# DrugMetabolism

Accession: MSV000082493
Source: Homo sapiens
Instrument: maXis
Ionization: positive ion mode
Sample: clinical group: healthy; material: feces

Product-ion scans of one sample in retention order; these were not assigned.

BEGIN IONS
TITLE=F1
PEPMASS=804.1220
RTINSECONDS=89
183.0962 999
184.0967 168
554.4384 48
576.9778 64
641.0734 46
644.0013 155
644.0590 68
661.7409 50
662.3036 48
688.9617 48
694.7597 52
705.1733 50
707.9606 48
761.5079 46
END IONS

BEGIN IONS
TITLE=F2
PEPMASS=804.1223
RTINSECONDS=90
165.0857 41
183.0978 999
184.1021 183
234.0807 54
337.1096 41
438.5092 52
511.9096 43
540.9741 39
587.4568 39
644.0101 103
644.0689 43
693.2903 47
701.2002 49
757.7687 45
END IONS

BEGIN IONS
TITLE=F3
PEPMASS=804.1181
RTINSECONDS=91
181.0801 49
183.0494 44
183.0969 999
184.1003 109
185.1017 63
602.8029 42
603.8898 42
622.0257 53
632.8646 48
634.5053 46
634.6592 41
644.0067 141
645.0152 51
646.0209 53
END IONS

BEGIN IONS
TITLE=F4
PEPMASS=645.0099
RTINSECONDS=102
149.0535 999
417.1740 307
419.8361 346
467.0622 461
476.8412 538
484.1318 346
504.6075 327
528.9283 327
570.9545 595
641.5244 423
645.0057 941
END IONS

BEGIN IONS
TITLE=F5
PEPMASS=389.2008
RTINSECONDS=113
130.0475 37
236.0984 65
238.0724 37
286.9396 39
317.9954 48
327.1734 39
330.9608 37
332.9590 43
343.8460 45
352.8244 60
371.1694 41
373.0929 45
380.6974 43
389.2014 999
END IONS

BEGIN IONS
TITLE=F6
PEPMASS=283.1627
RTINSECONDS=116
100.0752 96
159.1219 79
165.1069 72
169.0589 79
183.1056 72
201.1092 103
201.9280 83
234.0782 90
239.1504 96
243.0403 86
249.0821 114
265.9588 65
270.1078 69
283.1628 999
END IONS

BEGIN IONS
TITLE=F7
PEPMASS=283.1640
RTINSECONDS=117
99.0747 53
152.0795 51
183.1189 47
184.9236 57
196.0829 68
208.0281 61
210.0749 51
238.1049 45
239.1510 44
254.9075 45
277.1229 49
277.7868 51
281.1461 47
283.1664 999
END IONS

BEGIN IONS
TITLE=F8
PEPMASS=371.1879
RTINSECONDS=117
114.0630 79
144.0113 92
146.1017 86
225.1225 92
232.0252 92
244.9351 113
250.1216 113
254.9990 79
277.0707 123
298.9926 92
334.1042 82
355.2914 103
369.2944 123
371.1930 999
END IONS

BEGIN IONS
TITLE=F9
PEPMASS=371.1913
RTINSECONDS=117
84.0758 58
196.9599 49
255.1402 49
257.2485 52
258.0074 41
293.9326 43
296.9872 60
319.3859 63
326.0936 43
337.6667 62
349.0108 101
351.1145 47
352.0643 43
371.1924 999
END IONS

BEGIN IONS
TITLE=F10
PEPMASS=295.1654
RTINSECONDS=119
112.0717 71
123.0431 74
149.1053 62
177.0969 218
184.9684 71
186.1147 82
198.1285 82
203.0668 62
234.0679 65
244.1095 80
268.9278 97
275.1883 77
283.1695 62
295.1681 999
END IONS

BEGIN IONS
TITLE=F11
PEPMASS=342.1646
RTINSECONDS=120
105.0309 97
133.0996 68
163.0704 152
163.1190 92
164.0771 123
221.1016 77
225.1136 92
226.9963 65
243.1119 65
324.1575 80
331.2168 77
340.1488 75
340.2089 109
342.1638 999
END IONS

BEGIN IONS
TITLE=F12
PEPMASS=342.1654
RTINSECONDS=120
102.0515 34
105.0343 72
117.0493 43
163.0717 402
179.0821 34
182.0351 29
211.1338 44
260.0756 44
270.0261 40
270.9951 31
290.1841 62
311.8924 50
332.3671 32
342.1644 999
END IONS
